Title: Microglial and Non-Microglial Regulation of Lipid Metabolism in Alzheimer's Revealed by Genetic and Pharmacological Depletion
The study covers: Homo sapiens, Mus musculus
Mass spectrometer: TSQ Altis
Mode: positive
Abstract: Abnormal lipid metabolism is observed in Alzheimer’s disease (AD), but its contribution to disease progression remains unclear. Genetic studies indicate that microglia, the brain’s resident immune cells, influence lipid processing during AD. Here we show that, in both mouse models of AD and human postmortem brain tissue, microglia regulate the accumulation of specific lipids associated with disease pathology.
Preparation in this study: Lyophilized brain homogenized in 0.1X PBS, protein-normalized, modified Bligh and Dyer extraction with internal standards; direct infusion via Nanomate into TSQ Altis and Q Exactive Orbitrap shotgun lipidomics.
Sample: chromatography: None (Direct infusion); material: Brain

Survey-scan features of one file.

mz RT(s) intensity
924.6 43 2.6e5
956.2 43 2.5e5
581.7 43 2.4e5
943.1 43 2.2e5
611.5 43 2.6e5
987.3 44 1.9e5
887.1 44 2.6e5
953.0 44 1.8e5
939.2 44 1.8e5
976.9 44 1.7e5
922.9 45 1.9e5
942.2 45 2.7e5
864.0 45 2.4e5
951.8 45 1.6e5
616.6 46 2.0e5
940.9 46 1.8e5
541.6 46 2.5e5
873.9 47 2.5e5
989.6 47 2.4e5
988.1 47 1.5e5
703.8 48 2.4e5
986.1 48 2.5e5
633.0 49 2.7e5
665.0 49 2.3e5
878.3 50 2.6e5
934.2 50 2.6e5
969.7 50 2.0e5
628.0 51 2.5e5
865.1 51 2.3e5
830.1 51 2.7e5
973.0 51 2.6e5
689.9 51 2.5e5
926.2 51 2.3e5
992.5 52 2.7e5
894.0 52 2.7e5
611.8 52 2.7e5
571.7 53 2.7e5
889.2 54 2.5e5
586.7 54 2.5e5
874.0 54 2.4e5
990.1 54 2.4e5
559.5 54 2.6e5
954.8 54 2.6e5
675.8 54 2.4e5
938.2 55 2.3e5
986.5 56 2.7e5
985.6 56 2.7e5
856.2 56 2.6e5
992.0 56 2.6e5
974.2 56 2.6e5
832.1 56 2.4e5
984.4 57 2.7e5
720.4 57 2.7e5
955.3 57 2.6e5
993.5 57 2.2e5
950.7 58 2.7e5
582.4 58 2.5e5
975.3 58 2.7e5
963.7 58 2.5e5
563.6 59 2.6e5
820.9 59 2.4e5
995.4 59 2.4e5
785.9 59 2.3e5
955.6 59 2.7e5
894.2 59 2.5e5
963.3 59 2.5e5
634.5 60 2.4e5
895.7 60 2.7e5
757.1 60 2.7e5
977.3 60 2.4e5
973.9 60 2.3e5
874.9 301 2.7e5
974.5 302 2.6e5
920.6 302 2.6e5
708.9 302 2.4e5
646.2 303 2.6e5
973.0 303 2.5e5
952.9 303 2.4e5
846.1 303 2.6e5
998.9 303 2.5e5
872.1 304 2.6e5
878.0 304 2.6e5
988.2 304 2.1e5
922.8 304 2.1e5
667.9 304 2.0e5
602.7 304 1.6e5
940.0 305 2.4e5
919.7 305 2.1e5
656.3 306 2.6e5
938.3 306 2.6e5
678.0 306 2.6e5
935.9 306 2.4e5
928.1 306 2.4e5
924.0 306 2.3e5
968.3 306 2.0e5
889.1 307 2.7e5
881.8 307 2.1e5
893.7 307 2.6e5
805.0 307 2.5e5
969.1 307 2.3e5
898.8 307 1.9e5
974.8 308 2.3e5
943.1 308 2.1e5
927.0 308 2.0e5
988.5 309 2.3e5
995.3 309 2.0e5
629.7 310 2.7e5
984.9 310 2.0e5
905.9 310 2.0e5
916.9 310 1.9e5
903.2 310 1.8e5
986.0 311 2.3e5
858.0 311 2.1e5
883.6 311 2.6e5
989.5 311 2.5e5
671.8 311 2.0e5
953.6 312 2.5e5
934.9 312 2.3e5
865.9 313 2.6e5
972.4 313 2.4e5
865.1 313 2.4e5
980.9 313 2.3e5
829.8 313 2.2e5
929.1 313 2.1e5
612.1 314 2.7e5
910.9 314 2.4e5
994.4 315 2.4e5
917.4 315 2.3e5
995.8 315 2.2e5
998.2 315 2.1e5
678.0 315 2.3e5
705.0 315 2.3e5
912.6 315 2.2e5
656.6 315 1.7e5
966.5 316 2.7e5
979.3 316 2.3e5
846.7 318 2.7e5
667.7 318 2.4e5
939.1 318 2.3e5
900.0 319 2.6e5
873.7 319 2.4e5
978.5 319 2.6e5
729.2 319 2.3e5
968.3 319 2.2e5
995.3 319 2.0e5
964.9 319 2.0e5
689.6 320 2.6e5
933.3 321 2.7e5
747.8 321 2.6e5
938.2 321 2.4e5
988.0 321 2.2e5
908.7 321 2.1e5
964.2 321 1.9e5
974.3 322 2.5e5
648.0 322 1.7e5
986.3 323 2.3e5
917.5 323 2.4e5
989.2 323 1.9e5
916.0 324 2.7e5
887.9 324 2.2e5
970.9 324 2.0e5
997.2 325 2.3e5
979.7 325 2.1e5
923.8 325 1.2e5
922.2 326 2.5e5
950.4 326 2.4e5
881.0 326 2.2e5
869.0 326 2.0e5
690.0 327 2.6e5
904.9 327 1.4e5
874.1 327 2.0e5
955.0 327 1.9e5
988.0 327 1.8e5
676.0 328 2.4e5
879.1 328 2.0e5
960.9 328 1.9e5
992.0 328 1.9e5
858.0 328 1.5e5
972.8 329 2.0e5
914.1 330 2.6e5
643.8 330 2.0e5
938.8 330 1.8e5
984.8 331 2.7e5
719.9 331 2.6e5
622.4 331 2.5e5
906.4 331 2.6e5
951.2 331 2.5e5
884.8 331 2.0e5
964.1 332 2.4e5
985.1 332 2.2e5
715.0 333 2.3e5
685.8 333 2.1e5
964.7 333 2.1e5
979.8 333 1.9e5
958.4 334 2.4e5
944.2 334 1.7e5
704.8 335 2.5e5
716.8 335 2.5e5
981.9 335 2.5e5
977.5 335 2.1e5
919.1 335 2.0e5
972.4 335 2.6e5
939.8 335 2.6e5
970.5 335 2.6e5
965.5 335 2.5e5
729.1 335 2.4e5
847.0 335 2.4e5
996.3 335 2.3e5
870.8 335 2.3e5
886.2 335 2.2e5
702.0 335 2.0e5
977.9 335 1.8e5
951.9 336 2.3e5
898.9 336 1.9e5
648.0 337 2.7e5
894.1 337 2.5e5
928.0 337 1.9e5
985.5 338 2.3e5
980.3 339 2.7e5
918.1 339 2.3e5
993.2 339 2.4e5
956.1 339 2.2e5
941.6 340 2.7e5
642.8 340 2.5e5
718.9 340 2.2e5
960.2 340 2.2e5
666.8 341 2.7e5
976.2 341 2.2e5
919.7 341 1.7e5
879.0 341 1.6e5
928.4 342 2.0e5
972.8 342 2.0e5
954.9 342 2.0e5
871.8 342 1.7e5
888.2 343 2.5e5
949.7 343 2.3e5
864.8 343 2.3e5
704.7 343 2.5e5
995.4 343 2.3e5
998.4 343 2.3e5
878.0 344 2.6e5
924.4 344 2.6e5
903.4 344 2.5e5
969.8 344 2.2e5
927.1 344 2.1e5
959.8 345 2.7e5
915.2 345 2.5e5
992.4 345 2.3e5
716.7 346 2.6e5
916.1 346 2.5e5
619.8 347 2.7e5
926.3 347 2.5e5
994.8 347 2.2e5
628.8 347 2.5e5
990.3 347 2.3e5
988.0 347 1.9e5
919.9 348 2.6e5
956.4 348 2.6e5
861.0 348 2.6e5
721.0 348 2.6e5
859.9 348 2.6e5
922.9 348 2.5e5
726.9 349 2.7e5
973.7 349 2.7e5
907.1 350 2.6e5
728.8 350 2.5e5
698.9 350 2.4e5
977.0 350 1.8e5
991.2 350 1.7e5
895.3 351 2.6e5
959.9 351 2.4e5
643.7 351 2.4e5
678.6 351 2.3e5
972.4 351 1.8e5
996.5 352 2.7e5
892.8 352 2.6e5
989.0 352 2.3e5
868.8 352 2.6e5
658.0 352 2.6e5
731.6 352 2.6e5
713.8 352 1.7e5
867.0 353 2.5e5
980.6 353 2.4e5
986.0 353 2.2e5
961.4 354 2.6e5
655.8 354 2.6e5
900.9 354 2.3e5
702.9 354 2.3e5
826.0 354 2.2e5
715.9 354 2.2e5
873.1 354 2.2e5
924.3 354 2.1e5
912.1 355 2.3e5
915.2 355 2.3e5
955.8 355 2.0e5
624.0 356 2.7e5
940.1 356 2.2e5
889.5 356 2.7e5
958.7 356 2.6e5
613.0 356 2.6e5
863.9 356 2.5e5
877.0 356 2.5e5
698.0 356 2.5e5
758.9 356 2.3e5
994.4 356 2.2e5
981.1 356 2.2e5
702.5 357 2.5e5
667.6 357 2.1e5
613.8 358 2.6e5
916.0 358 2.5e5
906.7 358 2.4e5
979.4 358 2.2e5
873.8 358 2.2e5
977.7 358 1.9e5
704.1 359 2.6e5
658.8 359 2.5e5
982.9 359 2.3e5
973.3 359 2.2e5
899.9 359 2.1e5
893.5 360 2.6e5
689.8 360 2.5e5
871.9 360 1.7e5
646.5 360 2.4e5
883.2 360 2.4e5
917.8 361 2.4e5
971.1 361 2.1e5
829.2 362 2.4e5
963.0 362 2.3e5
985.3 362 2.3e5
956.3 362 2.3e5
942.6 363 2.3e5
889.2 363 2.3e5
649.7 363 1.9e5
976.9 363 1.8e5
874.7 364 2.7e5
954.9 364 2.1e5
880.7 364 2.5e5
993.6 364 2.3e5
901.0 364 2.1e5
950.2 364 2.0e5
983.3 365 2.5e5
923.0 365 2.4e5
869.5 366 2.7e5
918.4 366 2.6e5
728.6 366 2.6e5
933.2 366 2.5e5
857.1 366 2.3e5
991.6 366 2.1e5
979.8 366 2.0e5
972.7 366 1.8e5
966.0 366 1.8e5
940.0 367 2.4e5
714.9 367 2.3e5
952.8 367 2.2e5
673.5 368 2.7e5
757.0 368 2.5e5
989.9 368 2.5e5
720.8 368 2.4e5
895.6 368 2.6e5
949.7 368 2.5e5
960.6 368 2.4e5
858.3 368 2.3e5
868.0 368 2.2e5
987.1 368 2.1e5
933.8 368 2.1e5
970.0 368 1.9e5
871.8 368 1.8e5
904.1 368 1.5e5
982.8 369 2.5e5
671.0 370 2.6e5
710.0 370 2.6e5
977.9 370 2.5e5
868.9 370 2.3e5
935.3 371 2.5e5
862.0 371 2.3e5
991.3 371 2.3e5
953.8 371 2.1e5
873.4 372 2.7e5
622.7 372 2.7e5
936.3 372 2.6e5
920.9 372 2.5e5
917.9 372 2.4e5
902.1 372 2.3e5
887.0 372 2.0e5
924.8 372 1.4e5
973.9 372 2.4e5
960.9 372 2.2e5
616.1 372 2.2e5
980.3 372 2.2e5
957.2 372 2.2e5
911.0 372 2.0e5
959.1 372 1.9e5
875.0 372 1.9e5
994.8 373 2.7e5
704.6 373 2.6e5
968.2 373 2.4e5
647.7 374 2.2e5
926.9 375 2.7e5
660.7 375 2.6e5
883.8 375 2.6e5
